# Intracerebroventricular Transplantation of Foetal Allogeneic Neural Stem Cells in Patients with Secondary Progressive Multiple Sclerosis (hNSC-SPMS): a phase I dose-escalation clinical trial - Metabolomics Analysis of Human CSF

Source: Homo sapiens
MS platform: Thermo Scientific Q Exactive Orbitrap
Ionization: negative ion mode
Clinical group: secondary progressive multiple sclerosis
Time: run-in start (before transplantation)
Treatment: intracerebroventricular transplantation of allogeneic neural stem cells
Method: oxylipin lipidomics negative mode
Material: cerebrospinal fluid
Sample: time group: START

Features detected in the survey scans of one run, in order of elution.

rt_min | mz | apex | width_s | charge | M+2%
4.46 | 274.972 | 1.8e5 | 2 | - | -
4.46 | 527.020 | 1.3e5 | 2 | - | -
4.46 | 287.044 | 1.2e5 | 3 | - | -
4.46 | 483.059 | 8.6e4 | 4 | - | -
4.46 | 244.997 | 7.0e4 | 3 | - | -
4.46 | 530.004 | 6.7e4 | 4 | - | -
4.46 | 482.971 | 6.6e4 | 2 | - | -
4.46 | 593.122 | 6.2e4 | 23 | - | -
4.46 | 534.966 | 5.2e4 | 3 | - | -
4.46 | 142.995 | 3.6e4 | 5 | - | -
4.47 | 418.959 | 3.3e5 | 2 | 1 | 25
4.47 | 232.924 | 3.2e5 | 2 | - | -
4.47 | 477.093 | 2.9e5 | 3 | 1 | -
4.47 | 503.069 | 2.9e5 | 3 | 1 | -
4.47 | 465.092 | 2.7e5 | 2 | 1 | -
4.47 | 689.111 | 2.6e5 | 2 | 1 | 41
4.47 | 539.094 | 2.6e5 | 2 | 1 | 35
4.47 | 208.975 | 2.4e5 | 2 | - | -
4.47 | 350.971 | 2.4e5 | 2 | - | -
4.47 | 452.072 | 2.3e5 | 3 | 1 | 28
4.47 | 347.011 | 2.3e5 | 2 | - | -
4.47 | 761.150 | 2.1e5 | 2 | 1 | 66
4.47 | 465.055 | 1.8e5 | 2 | - | -
4.47 | 306.961 | 1.4e5 | 2 | - | -
4.47 | 488.107 | 1.3e5 | 3 | - | -
4.47 | 302.985 | 1.0e5 | 3 | - | -
4.47 | 634.015 | 1.0e5 | 3 | - | -
4.47 | 487.054 | 9.4e4 | 2 | - | -
4.47 | 641.108 | 8.9e4 | 2 | - | -
4.47 | 519.140 | 8.2e4 | 3 | - | -
4.47 | 146.982 | 8.0e4 | 12 | - | -
4.47 | 507.104 | 7.8e4 | 3 | - | -
4.47 | 489.110 | 7.2e4 | 3 | - | -
4.47 | 154.946 | 6.5e4 | 2 | - | -
4.47 | 302.023 | 6.3e4 | 3 | - | -
4.47 | 485.054 | 5.8e4 | 4 | - | -
4.47 | 233.924 | 5.4e4 | 2 | - | -
4.47 | 348.010 | 5.4e4 | 2 | - | -
4.47 | 323.220 | 5.3e4 | 5 | - | -
4.47 | 488.004 | 5.2e4 | 3 | - | -
4.47 | 534.001 | 4.6e4 | 3 | - | -
4.47 | 160.973 | 2.7e4 | 5 | - | -
4.48 | 388.272 | 3.0e5 | 3 | 1 | -
4.48 | 226.986 | 2.7e5 | 2 | - | -
4.48 | 301.006 | 2.3e5 | 2 | - | -
4.48 | 305.964 | 1.6e5 | 2 | - | -
4.48 | 491.090 | 1.5e5 | 2 | - | -
4.48 | 434.130 | 1.5e5 | 3 | - | -
4.48 | 397.225 | 1.4e5 | 2 | - | -
4.48 | 457.051 | 1.3e5 | 3 | 1 | -
4.48 | 717.106 | 1.2e5 | 2 | 1 | -
4.48 | 363.042 | 1.1e5 | 2 | - | -
4.48 | 703.253 | 1.0e5 | 2 | - | -
4.48 | 480.974 | 9.4e4 | 2 | - | -
4.48 | 667.048 | 8.7e4 | 3 | - | -
4.48 | 389.289 | 8.3e4 | 2 | - | -
4.48 | 525.039 | 8.1e4 | 4 | - | -
4.48 | 473.029 | 8.0e4 | 3 | - | -
4.48 | 469.044 | 8.0e4 | 3 | - | -
4.48 | 266.962 | 7.8e4 | 2 | - | -
4.48 | 474.093 | 7.5e4 | 2 | - | -
4.48 | 128.958 | 7.4e4 | 2 | - | -
4.48 | 565.018 | 6.7e4 | 2 | - | -
4.48 | 569.067 | 6.6e4 | 3 | - | -
4.48 | 491.107 | 6.4e4 | 3 | - | -
4.48 | 558.990 | 6.0e4 | 3 | - | -
4.48 | 505.125 | 5.1e4 | 3 | - | -
4.48 | 102.779 | 5.0e4 | 2 | - | -
4.48 | 535.134 | 4.2e4 | 4 | - | -
4.48 | 183.011 | 2.8e4 | 6 | - | -
4.48 | 180.972 | 1.5e5 | 5 | - | -
4.48 | 507.139 | 1.4e5 | 3 | 1 | -
4.48 | 501.051 | 1.2e5 | 2 | 1 | 43
4.48 | 702.254 | 1.1e5 | 3 | - | -
4.48 | 417.071 | 1.0e5 | 3 | - | -
4.48 | 102.955 | 7.1e4 | 4 | - | -
4.48 | 463.078 | 5.8e4 | 3 | - | -
4.48 | 154.995 | 3.0e4 | 6 | - | -
4.49 | 421.228 | 2.2e5 | 3 | 1 | -
4.49 | 433.013 | 1.1e5 | 3 | - | -
4.49 | 583.433 | 1.0e5 | 4 | - | -
4.49 | 434.012 | 5.7e4 | 2 | - | -
4.49 | 369.127 | 5.4e4 | 7 | - | -
4.49 | 215.004 | 4.3e4 | 2 | - | -
4.49 | 112.039 | 3.1e4 | 19 | - | -
4.49 | 103.039 | 1.0e5 | 2 | - | -
4.49 | 313.175 | 6.7e4 | 10 | - | -
4.49 | 489.002 | 5.5e4 | 4 | - | -
4.49 | 166.086 | 4.7e4 | 1 | - | -
4.49 | 248.960 | 4.6e4 | 23 | - | -
4.50 | 523.062 | 1.6e5 | 2 | 1 | 43
4.50 | 343.052 | 3.2e4 | 2 | - | -
4.50 | 133.040 | 2.5e4 | 18 | - | -
4.50 | 285.207 | 2.4e4 | 16 | - | -
4.50 | 313.238 | 6.3e4 | 2 | - | -
4.50 | 451.023 | 6.3e4 | 2 | - | -
4.50 | 729.480 | 5.3e4 | 3 | 1 | -
4.50 | 416.337 | 4.7e4 | 2 | - | -
4.50 | 493.071 | 4.6e4 | 4 | - | -
4.50 | 226.029 | 2.2e4 | 4 | - | -
4.51 | 409.273 | 8.7e4 | 2 | - | -
4.51 | 389.254 | 3.1e4 | 1 | - | -
4.51 | 298.157 | 3.1e4 | 18 | - | -
4.51 | 257.212 | 2.9e4 | 4 | - | -
4.51 | 127.014 | 2.2e4 | 6 | - | -
4.51 | 227.165 | 4.3e4 | 22 | - | -
4.51 | 270.216 | 2.7e4 | 14 | - | -
4.51 | 241.217 | 2.2e4 | 18 | - | -
4.52 | 447.064 | 2.8e5 | 5 | 1 | 33
4.52 | 409.022 | 1.2e5 | 3 | 1 | 46
4.52 | 213.149 | 6.5e4 | 23 | - | -
4.52 | 423.044 | 5.4e4 | 2 | - | -
4.52 | 313.043 | 4.1e4 | 3 | - | -
4.52 | 173.117 | 3.6e4 | 19 | - | -
4.52 | 192.928 | 3.1e4 | 19 | - | -
4.52 | 138.055 | 3.1e4 | 19 | - | -
4.52 | 164.926 | 3.0e4 | 19 | - | -
4.52 | 242.943 | 2.8e4 | 18 | - | -
4.52 | 298.247 | 2.7e4 | 3 | - | -
4.52 | 168.102 | 2.7e4 | 19 | - | -
4.52 | 117.018 | 2.4e4 | 18 | - | -
4.53 | 199.133 | 4.6e4 | 20 | - | -
4.53 | 128.034 | 2.9e4 | 19 | - | -
4.53 | 173.030 | 2.3e4 | 18 | - | -
4.53 | 380.159 | 2.3e4 | 4 | - | -
4.53 | 463.234 | 6.1e4 | 20 | - | -
4.53 | 414.322 | 5.9e4 | 3 | - | -
4.54 | 345.132 | 5.8e4 | 3 | - | -
4.54 | 134.893 | 2.7e4 | 8 | - | -
4.54 | 134.046 | 2.6e4 | 16 | - | -
4.54 | 327.094 | 3.0e4 | 2 | - | -
4.54 | 187.133 | 2.7e4 | 19 | - | -
4.54 | 501.070 | 2.2e4 | 2 | - | -
4.55 | 341.270 | 6.0e4 | 3 | 1 | -
4.55 | 249.978 | 4.5e4 | 22 | - | -
4.55 | 789.423 | 2.7e4 | 2 | - | -
4.56 | 169.097 | 3.0e4 | 19 | - | -
4.57 | 485.020 | 3.8e4 | 2 | - | -
4.57 | 179.056 | 3.0e4 | 4 | - | -
4.58 | 407.257 | 2.0e5 | 2 | 1 | 28
4.58 | 146.922 | 3.7e4 | 18 | - | -
4.58 | 405.035 | 2.9e4 | 4 | - | -
4.58 | 162.893 | 5.5e4 | 24 | - | -
4.58 | 523.062 | 5.4e4 | 4 | - | -
4.59 | 409.273 | 1.2e5 | 2 | 1 | 30
4.59 | 289.937 | 4.0e4 | 19 | - | -
4.60 | 305.176 | 2.0e5 | 8 | 1 | -
4.60 | 503.286 | 3.6e4 | 2 | - | -
4.60 | 307.047 | 4.1e4 | 5 | - | -
4.60 | 373.163 | 2.1e4 | 7 | - | -
4.61 | 291.016 | 2.8e4 | 5 | - | -
4.61 | 295.228 | 2.6e4 | 4 | - | -
4.61 | 153.066 | 2.2e4 | 19 | - | -
4.61 | 222.679 | 2.2e4 | 3 | - | -
4.61 | 564.358 | 2.1e4 | 3 | - | -
4.62 | 300.043 | 1.1e5 | 3 | - | -
4.62 | 425.071 | 7.0e4 | 3 | 1 | -
4.62 | 588.331 | 6.3e4 | 2 | 1 | -
4.62 | 317.054 | 4.9e4 | 3 | - | -
4.62 | 301.041 | 3.9e4 | 3 | - | -
4.62 | 323.190 | 3.9e4 | 3 | - | -
4.62 | 233.028 | 3.1e4 | 4 | - | -
4.62 | 477.129 | 2.8e4 | 9 | - | -
4.62 | 244.033 | 2.6e4 | 2 | - | -
4.62 | 227.201 | 2.4e4 | 14 | - | -
4.62 | 335.190 | 2.8e5 | 2 | 1 | 11
4.62 | 243.196 | 1.0e5 | 3 | 1 | -
4.62 | 316.057 | 8.0e4 | 2 | - | -
4.62 | 424.074 | 4.2e4 | 3 | - | -
4.62 | 365.035 | 2.9e4 | 2 | - | -
4.62 | 403.177 | 2.8e4 | 2 | - | -
4.62 | 524.278 | 2.4e4 | 2 | - | -
4.62 | 199.170 | 2.3e4 | 5 | - | -
4.63 | 240.064 | 6.2e4 | 8 | - | -
4.63 | 479.018 | 5.4e4 | 2 | 1 | -
4.64 | 645.066 | 2.6e5 | 2 | 1 | 37
4.64 | 667.048 | 1.4e5 | 2 | 1 | 36
4.64 | 418.958 | 1.2e5 | 3 | 1 | 23
4.64 | 689.093 | 9.1e4 | 3 | 1 | 41
4.64 | 759.044 | 5.5e4 | 3 | 1 | 56
4.64 | 576.997 | 5.1e4 | 2 | 1 | 32
4.64 | 662.056 | 4.1e4 | 2 | - | -
4.64 | 713.053 | 3.7e4 | 2 | 1 | 41
4.64 | 581.050 | 3.0e4 | 3 | - | -
4.64 | 683.093 | 3.0e4 | 3 | 1 | -
4.65 | 205.159 | 5.5e4 | 3 | - | -
4.65 | 569.068 | 2.1e4 | 4 | - | -
4.65 | 373.064 | 2.2e4 | 12 | - | -
4.66 | 499.072 | 5.2e4 | 4 | 1 | -
4.66 | 165.261 | 3.3e4 | 5 | - | -
4.66 | 223.376 | 2.9e4 | 4 | - | -
4.67 | 564.331 | 5.5e4 | 2 | - | -
4.67 | 403.092 | 5.0e4 | 2 | 1 | -
4.67 | 379.189 | 4.3e4 | 3 | - | -
4.67 | 449.098 | 2.8e4 | 3 | - | -
4.67 | 165.066 | 2.2e4 | 16 | - | -
4.67 | 583.120 | 3.3e5 | 2 | 1 | 31
4.67 | 241.039 | 2.2e5 | 3 | - | -
4.67 | 573.091 | 2.0e5 | 3 | 1 | 59
4.67 | 317.037 | 5.8e4 | 3 | - | -
4.67 | 537.114 | 4.9e4 | 2 | - | -
4.67 | 627.147 | 4.7e4 | 2 | 1 | -
4.67 | 577.086 | 3.2e4 | 3 | - | -
4.67 | 538.115 | 3.1e4 | 2 | 1 | -
4.67 | 242.038 | 2.9e4 | 3 | - | -
4.67 | 256.236 | 2.7e4 | 19 | - | -
4.67 | 243.036 | 2.4e4 | 2 | - | -
4.68 | 399.275 | 3.4e4 | 3 | - | -
4.69 | 393.172 | 1.9e5 | 7 | 1 | -
4.69 | 527.021 | 5.3e4 | 2 | 1 | -
4.69 | 361.167 | 3.0e4 | 3 | - | -
4.69 | 161.893 | 2.7e4 | 18 | - | -
4.69 | 183.011 | 2.3e4 | 8 | - | -
4.69 | 315.254 | 2.3e4 | 18 | - | -
4.69 | 500.279 | 2.1e4 | 2 | - | -
4.69 | 495.049 | 3.1e5 | 2 | 1 | 22
4.69 | 485.020 | 8.0e4 | 2 | 1 | 47
4.69 | 383.143 | 4.7e4 | 8 | - | -
4.69 | 653.302 | 3.4e4 | 3 | - | -
4.69 | 367.245 | 3.3e4 | 13 | - | -
4.69 | 461.159 | 2.8e4 | 7 | - | -
4.70 | 299.259 | 2.0e5 | 5 | 1 | -
4.70 | 449.044 | 8.8e4 | 3 | 1 | 24
4.71 | 389.041 | 4.7e4 | 7 | 1 | -
4.71 | 259.119 | 4.7e4 | 3 | - | -
4.71 | 204.940 | 2.8e4 | 18 | - | -
4.71 | 345.228 | 2.4e4 | 2 | - | -
4.72 | 493.070 | 1.6e5 | 3 | 1 | 23
4.72 | 483.041 | 3.9e4 | 3 | - | -
4.72 | 485.038 | 2.4e4 | 2 | - | -
4.72 | 560.381 | 2.1e4 | 3 | - | -
4.73 | 398.328 | 3.9e4 | 3 | - | -
4.73 | 327.254 | 2.6e4 | 3 | - | -
4.73 | 512.237 | 2.3e4 | 18 | - | -
4.74 | 160.892 | 4.3e4 | 18 | - | -
4.74 | 333.138 | 2.2e4 | 5 | - | -
4.74 | 499.072 | 6.7e4 | 3 | 1 | 57
4.74 | 509.101 | 3.8e4 | 3 | 1 | -
4.74 | 116.920 | 2.7e4 | 18 | - | -
4.76 | 523.062 | 3.3e5 | 2 | 1 | 32
4.76 | 559.039 | 2.7e4 | 4 | - | -
4.76 | 451.023 | 2.5e4 | 2 | - | -
4.77 | 271.228 | 1.2e5 | 3 | 1 | -
4.77 | 331.213 | 4.0e4 | 2 | - | -
4.77 | 595.101 | 2.2e4 | 2 | - | -
4.78 | 659.118 | 1.7e5 | 2 | 1 | 38
4.78 | 525.041 | 8.5e4 | 2 | 1 | 35
4.78 | 649.089 | 6.3e4 | 2 | 1 | 74
4.78 | 521.083 | 4.3e4 | 3 | - | -
4.78 | 434.991 | 3.2e4 | 2 | - | -
4.78 | 561.018 | 2.2e4 | 2 | - | -
4.78 | 583.029 | 2.4e4 | 3 | - | -
4.79 | 493.124 | 2.2e5 | 2 | 1 | 22
4.79 | 339.291 | 7.4e4 | 2 | 1 | -
4.79 | 443.063 | 6.0e4 | 2 | - | -
4.79 | 471.080 | 3.9e4 | 2 | - | -
4.80 | 331.053 | 3.2e5 | 2 | 1 | 12
4.80 | 685.116 | 1.1e5 | 2 | 1 | -
4.80 | 313.042 | 2.7e5 | 2 | - | -
4.80 | 407.086 | 2.1e5 | 2 | 1 | -
4.80 | 671.417 | 7.0e4 | 2 | - | -
4.80 | 159.893 | 6.0e4 | 18 | - | -
4.80 | 743.140 | 4.4e4 | 2 | - | -
4.80 | 315.039 | 3.4e4 | 2 | - | -
4.81 | 505.052 | 1.1e5 | 2 | - | -
4.81 | 356.187 | 8.1e4 | 1 | - | -
4.81 | 613.076 | 2.4e5 | 2 | - | -
4.81 | 433.012 | 1.9e5 | 3 | - | -
4.81 | 614.076 | 1.6e5 | 2 | - | -
4.81 | 126.055 | 9.9e4 | 11 | - | -
4.81 | 307.035 | 9.7e4 | 5 | - | -
4.82 | 431.033 | 3.1e5 | 2 | - | -
4.82 | 226.007 | 2.9e5 | 3 | - | -
4.82 | 240.448 | 1.6e5 | 4 | - | -
4.82 | 241.447 | 1.1e5 | 4 | - | -
4.82 | 118.961 | 2.6e5 | 2 | - | -
4.82 | 282.995 | 2.0e5 | 4 | - | -
4.82 | 213.043 | 1.3e5 | 3 | - | -
4.82 | 171.026 | 1.2e5 | 8 | - | -
4.82 | 152.967 | 1.1e5 | 2 | - | -
4.82 | 133.985 | 1.0e5 | 2 | - | -
4.82 | 203.059 | 8.2e4 | 3 | - | -
4.82 | 561.040 | 8.0e4 | 5 | - | -
4.83 | 164.820 | 2.8e5 | 3 | - | -
4.83 | 227.004 | 2.3e5 | 3 | - | -
4.83 | 242.038 | 2.3e5 | 3 | - | -
4.83 | 449.044 | 2.1e5 | 3 | - | -
4.83 | 221.048 | 2.1e5 | 3 | - | -
4.83 | 192.980 | 1.6e5 | 3 | - | -
4.83 | 207.087 | 1.5e5 | 3 | - | -
4.83 | 169.034 | 1.5e5 | 3 | - | -
4.83 | 137.026 | 1.4e5 | 3 | - | -
4.83 | 243.035 | 1.4e5 | 3 | - | -
4.83 | 300.044 | 1.3e5 | 5 | - | -
4.83 | 178.098 | 8.5e4 | 4 | - | -
4.83 | 153.002 | 8.3e4 | 4 | - | -
4.83 | 165.263 | 3.3e5 | 1 | - | -
4.83 | 375.024 | 1.4e5 | 2 | - | -
4.83 | 147.029 | 1.1e5 | 3 | - | -
4.83 | 130.040 | 1.0e5 | 22 | - | -
4.83 | 222.317 | 8.4e4 | 3 | - | -
4.84 | 271.013 | 2.1e5 | 3 | - | -
4.84 | 377.039 | 2.1e5 | 2 | - | -
4.84 | 347.011 | 1.4e5 | 2 | - | -
4.84 | 503.067 | 1.8e5 | 2 | - | -
4.84 | 706.054 | 1.0e5 | 2 | - | -
4.85 | 223.676 | 1.2e5 | 1 | - | -
4.85 | 239.669 | 9.0e4 | 1 | - | -
4.85 | 466.093 | 1.4e5 | 2 | - | -
4.85 | 577.088 | 9.7e4 | 2 | - | -
4.85 | 140.071 | 9.5e4 | 27 | - | -
4.85 | 154.086 | 7.8e4 | 1 | - | -
4.85 | 115.039 | 7.6e4 | 26 | - | -
4.86 | 511.118 | 9.1e4 | 3 | - | -
4.86 | 162.893 | 6.6e4 | 26 | - | -
4.86 | 447.333 | 6.1e4 | 2 | - | -
4.86 | 240.669 | 4.7e4 | 1 | - | -
4.86 | 101.932 | 4.2e4 | 6 | - | -
4.86 | 505.052 | 9.8e4 | 3 | 1 | -
4.86 | 193.098 | 2.9e4 | 2 | - | -
4.86 | 149.059 | 2.4e4 | 2 | - | -
4.87 | 315.058 | 2.2e5 | 3 | 1 | -
4.87 | 659.027 | 1.1e5 | 5 | 1 | 47
4.87 | 222.933 | 8.1e4 | 1 | - | -
4.87 | 614.076 | 7.4e4 | 2 | - | -
4.87 | 615.074 | 6.6e4 | 2 | - | -
4.87 | 257.175 | 6.6e4 | 3 | - | -
4.87 | 443.349 | 6.2e4 | 2 | - | -
4.87 | 238.954 | 5.9e4 | 2 | - | -
4.87 | 133.985 | 4.7e4 | 2 | - | -
4.87 | 401.077 | 3.7e4 | 2 | - | -
4.87 | 157.050 | 3.5e4 | 3 | - | -
4.87 | 301.041 | 3.3e4 | 1 | - | -
4.87 | 153.066 | 2.9e4 | 17 | - | -
4.87 | 129.975 | 2.5e4 | 3 | - | -
4.88 | 423.074 | 1.9e5 | 3 | 1 | 57
4.88 | 300.026 | 1.6e5 | 5 | - | -
4.88 | 337.206 | 1.4e5 | 3 | - | -
4.88 | 299.259 | 1.3e5 | 3 | - | -
4.88 | 191.019 | 9.1e4 | 26 | - | -
4.88 | 265.148 | 8.3e4 | 21 | - | -
4.88 | 289.166 | 6.9e4 | 2 | - | -
4.88 | 593.122 | 6.6e4 | 5 | 3 | -
4.88 | 583.029 | 6.5e4 | 2 | - | -
4.88 | 393.172 | 5.4e4 | 5 | - | -
4.88 | 203.060 | 4.4e4 | 14 | - | -
4.88 | 131.070 | 4.3e4 | 26 | - | -
4.88 | 117.018 | 3.4e4 | 1 | - | -
4.88 | 730.179 | 3.3e4 | 6 | - | -
4.88 | 743.141 | 3.2e4 | 6 | 1 | -
4.88 | 365.270 | 3.0e4 | 2 | - | -
4.88 | 560.380 | 2.4e4 | 2 | - | -
4.88 | 398.327 | 8.1e4 | 2 | - | -
4.88 | 213.149 | 6.0e4 | 25 | - | -
4.88 | 146.982 | 5.6e4 | 25 | - | -
4.88 | 121.028 | 5.2e4 | 25 | - | -
4.88 | 155.082 | 5.0e4 | 16 | - | -
4.88 | 141.066 | 4.4e4 | 24 | - | -
4.88 | 586.988 | 3.3e4 | 3 | - | -
4.88 | 512.237 | 2.4e4 | 24 | - | -
4.88 | 163.087 | 2.3e4 | 18 | - | -
4.88 | 127.086 | 2.1e4 | 23 | - | -
4.89 | 301.023 | 1.2e5 | 6 | - | -
4.89 | 656.160 | 6.2e4 | 20 | 1 | -
4.89 | 165.261 | 1.2e5 | 1 | - | -
4.89 | 249.149 | 5.4e4 | 3 | - | -
4.89 | 199.133 | 4.6e4 | 25 | - | -
4.89 | 451.058 | 4.0e4 | 2 | - | -
4.89 | 226.011 | 3.6e4 | 2 | - | -
4.89 | 425.054 | 3.4e4 | 4 | - | -
4.89 | 161.893 | 2.5e4 | 23 | - | -
4.89 | 229.144 | 2.3e4 | 18 | - | -
4.90 | 407.187 | 1.1e5 | 6 | - | -
4.90 | 483.041 | 9.8e4 | 2 | - | -
4.90 | 485.038 | 5.9e4 | 2 | 1 | -
4.90 | 414.323 | 4.8e4 | 4 | - | -
4.90 | 166.086 | 4.6e4 | 16 | - | -
4.90 | 201.038 | 4.2e4 | 14 | - | -
4.90 | 465.111 | 4.0e4 | 5 | - | -
4.90 | 138.055 | 3.6e4 | 24 | - | -
4.90 | 180.972 | 5.4e4 | 25 | - | -
4.90 | 257.212 | 3.3e4 | 2 | - | -
4.90 | 164.926 | 2.7e4 | 10 | - | -
4.91 | 185.118 | 4.8e4 | 26 | - | -
4.91 | 397.159 | 2.7e4 | 5 | - | -
4.91 | 597.081 | 1.9e5 | 3 | 1 | 36
4.91 | 151.050 | 5.4e4 | 25 | - | -
4.91 | 566.347 | 5.4e4 | 3 | 1 | -
4.91 | 107.024 | 3.4e4 | 13 | - | -
4.91 | 204.940 | 2.1e4 | 23 | - | -
4.92 | 369.301 | 6.8e4 | 3 | 1 | -
4.92 | 275.150 | 5.1e4 | 3 | - | -
4.92 | 123.055 | 5.1e4 | 25 | - | -
4.92 | 121.039 | 4.0e4 | 23 | - | -
4.92 | 169.097 | 3.2e4 | 25 | - | -
4.92 | 125.071 | 3.0e4 | 17 | - | -
4.93 | 467.124 | 5.2e4 | 5 | 1 | -
4.93 | 242.943 | 2.3e4 | 17 | - | -
4.93 | 231.932 | 2.2e4 | 6 | - | -
4.94 | 509.101 | 3.1e5 | 3 | 1 | 27
